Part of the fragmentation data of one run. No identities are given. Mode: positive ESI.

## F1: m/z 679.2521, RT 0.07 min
<productMz>337.1040 338.1092 365.1363 366.1375 367.1415</productMz>
<rel>53 14 100 20 5</rel>

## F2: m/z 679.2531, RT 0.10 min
<productMz>337.1049 338.1083 339.1144 365.1369 366.1397 367.1440</productMz>
<rel>54 12 2 100 24 3</rel>

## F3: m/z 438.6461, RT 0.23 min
<productMz>126.0554 138.0554 139.0592 143.0190 144.0654 161.0299 168.0658 169.0347 185.0292 186.0764 187.0455 203.0402 204.0863 244.0667 245.0506 263.0620 264.0650 305.0717</productMz>
<rel>14 100 8 12 10 15 22 8 7 10 16 14 17 8 32 38 10 13</rel>

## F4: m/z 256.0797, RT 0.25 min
<productMz>84.0813 98.0606 119.0199 125.0711 129.1035 130.0869 143.0199 161.0299 162.0308 167.1184 168.1223 185.0308 187.0456 194.1287 195.1134 196.1154 203.0378 254.1622</productMz>
<rel>4 7 3 16 3 2 4 4 2 24 4 3 3 5 100 10 2 10</rel>

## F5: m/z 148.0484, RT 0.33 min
<productMz>77.0401 84.0485 95.0492 96.0536 105.0349 119.0191 131.0089 133.0479</productMz>
<rel>17 5 21 4 100 4 5 4</rel>

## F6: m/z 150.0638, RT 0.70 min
<productMz>77.0400 95.0504 105.0357 106.0405 122.0206</productMz>
<rel>24 30 100 6 3</rel>

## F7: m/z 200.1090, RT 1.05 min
<productMz>93.0586 94.0601 95.0513 105.0460 106.0677 107.0506 108.0514 200.1063</productMz>
<rel>16 4 5 8 6 100 6 19</rel>

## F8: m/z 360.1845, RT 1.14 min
<productMz>105.0347 106.0372 163.0774 164.0794 215.0236</productMz>
<rel>67 6 100 10 4</rel>

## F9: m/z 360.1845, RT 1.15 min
<productMz>105.0352 106.0401 163.0775 164.0819 181.0872</productMz>
<rel>90 8 100 12 4</rel>

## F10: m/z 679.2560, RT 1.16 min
<productMz>337.1082 338.1140 365.1392 366.1443 367.1443</productMz>
<rel>50 11 100 16 5</rel>

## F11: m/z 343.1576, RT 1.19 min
<productMz>102.0937 105.0351 106.0377 123.0824 163.0769 164.0809 215.0322 285.0667</productMz>
<rel>3 100 8 3 94 11 3 3</rel>

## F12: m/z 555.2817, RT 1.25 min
<productMz>150.0905 164.1094 182.1187 216.1266 229.1595 230.1402 231.1732 307.1695 309.1848 310.1851 337.1064 339.1952 355.1884 357.2072 373.2014 375.2165 517.2454 519.2706</productMz>
<rel>19 6 12 11 7 11 13 21 100 12 9 25 9 19 8 18 7 7</rel>

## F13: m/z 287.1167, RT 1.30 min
<productMz>105.0358 149.0132 157.0671 182.0608 189.0686 224.0830 226.0989 227.0817 228.0681 244.1094 285.1677 287.1172</productMz>
<rel>9 7 5 8 8 15 23 4 5 10 5 100</rel>

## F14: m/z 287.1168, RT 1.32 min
<productMz>98.9758 184.0811 189.0658 197.0110 203.0657 210.0583 215.0281 224.0862 226.0998 228.0652 242.0937 244.1115 252.0787 270.0899 287.1174</productMz>
<rel>4 8 9 5 4 6 6 16 17 5 5 13 4 6 100</rel>

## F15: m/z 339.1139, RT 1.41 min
<productMz>105.0344 149.0646 163.0771 167.0282 337.1104 339.1088</productMz>
<rel>42 8 21 5 100 7</rel>

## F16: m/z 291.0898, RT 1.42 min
<productMz>95.0559 119.0495 123.0462 124.0508 139.0409 140.0441 143.0514 147.0459 148.0522 161.0609 162.0671 165.0577 179.0708 189.0551 207.0682 215.0264 227.0304 259.1180</productMz>
<rel>4 6 66 4 100 9 4 34 5 24 6 8 8 4 9 5 4 7</rel>

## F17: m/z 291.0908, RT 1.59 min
<productMz>105.0346 115.0560 119.0522 123.0460 124.0489 133.0660 139.0415 140.0441 143.0493 147.0466 151.0403 151.0771 161.0623 163.0409 165.0581 179.0749 189.0551 207.0705</productMz>
<rel>4 2 6 78 3 3 100 7 5 28 3 2 21 4 8 6 6 9</rel>

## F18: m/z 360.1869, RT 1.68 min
<productMz>105.0356 106.0398 131.0026 139.0393 163.0782 164.0832</productMz>
<rel>96 13 7 5 100 9</rel>

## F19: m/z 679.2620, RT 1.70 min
<productMz>337.0587 337.1097 338.1132 365.0731 365.1411 366.1436 367.1500</productMz>
<rel>3 52 13 2 100 23 4</rel>

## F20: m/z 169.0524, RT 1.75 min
<productMz>69.0003 84.9596 98.0386 111.0094 111.0481 112.0133 124.0182 126.0338 141.0574 154.0277</productMz>
<rel>14 8 5 100 3 7 5 29 33 3</rel>

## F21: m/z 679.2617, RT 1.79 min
<productMz>163.0755 337.1111 338.1149 365.1429 366.1462 367.1503</productMz>
<rel>2 54 9 100 26 3</rel>

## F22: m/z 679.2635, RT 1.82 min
<productMz>337.1098 338.1149 365.1420 366.1447 391.0885</productMz>
<rel>61 12 100 25 2</rel>

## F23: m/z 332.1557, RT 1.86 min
<productMz>105.0358 149.0624 150.0657 259.0534</productMz>
<rel>21 100 10 2</rel>

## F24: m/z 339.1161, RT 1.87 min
<productMz>105.0356 149.0052 151.0100 163.0784 169.0536 173.0156 337.1096 339.1197</productMz>
<rel>21 4 5 16 4 5 100 5</rel>

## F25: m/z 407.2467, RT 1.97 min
<productMz>86.0999 149.0629 164.1116 165.1133 194.1201 196.1376 212.1315 217.0429 230.1429 231.1456 235.0510 245.1888 258.1381 323.2018 324.2069 353.2179 371.2242 372.2300</productMz>
<rel>14 8 35 8 14 22 32 16 100 7 20 7 9 56 14 16 32 7</rel>

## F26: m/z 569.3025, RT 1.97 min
<productMz>86.0976 164.1099 196.1374 200.1305 210.1166 230.1432 245.1915 253.1094 323.2038 324.2072 337.1137 338.1185 353.2133 371.2255 389.2349 409.1238 533.2758 551.2870</productMz>
<rel>8 13 30 7 7 15 16 7 100 17 25 9 24 25 32 8 13 7</rel>

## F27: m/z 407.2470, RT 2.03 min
<productMz>86.0987 128.1092 164.1103 194.1206 196.1373 200.1316 212.1315 217.0426 230.1429 231.1453 245.1908 258.1396 323.2024 324.2080 353.2132 371.2265 372.2261 389.2323</productMz>
<rel>13 7 28 12 18 6 29 5 100 11 9 9 66 9 14 27 5 6</rel>

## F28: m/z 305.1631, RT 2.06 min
<productMz>105.0369 122.0389 137.0620 138.0648 149.0169 150.9863 153.0734 181.0669 212.9879 213.1002 215.0232 217.0437 233.0141 235.0502 241.0931 303.1474 305.1631</productMz>
<rel>2 5 36 3 2 1 1 2 1 1 1 2 2 1 1 1 100</rel>

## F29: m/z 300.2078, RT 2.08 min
<productMz>89.0614 90.0675 105.0378 121.0688 122.0386 133.0873 137.0621 181.0684 197.0170 215.0238</productMz>
<rel>17 4 6 4 10 15 100 5 5 4</rel>

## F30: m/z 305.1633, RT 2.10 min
<productMz>95.0503 105.0352 122.0388 123.0463 137.0630 138.0659 149.0614 151.0779 155.0362 181.0679 213.0943 215.0229 233.0772 241.0927 254.0998 305.1631</productMz>
<rel>1 1 2 1 29 4 1 1 1 2 1 1 1 1 1 100</rel>

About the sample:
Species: Homo sapiens
Instrument: maXis
Preparation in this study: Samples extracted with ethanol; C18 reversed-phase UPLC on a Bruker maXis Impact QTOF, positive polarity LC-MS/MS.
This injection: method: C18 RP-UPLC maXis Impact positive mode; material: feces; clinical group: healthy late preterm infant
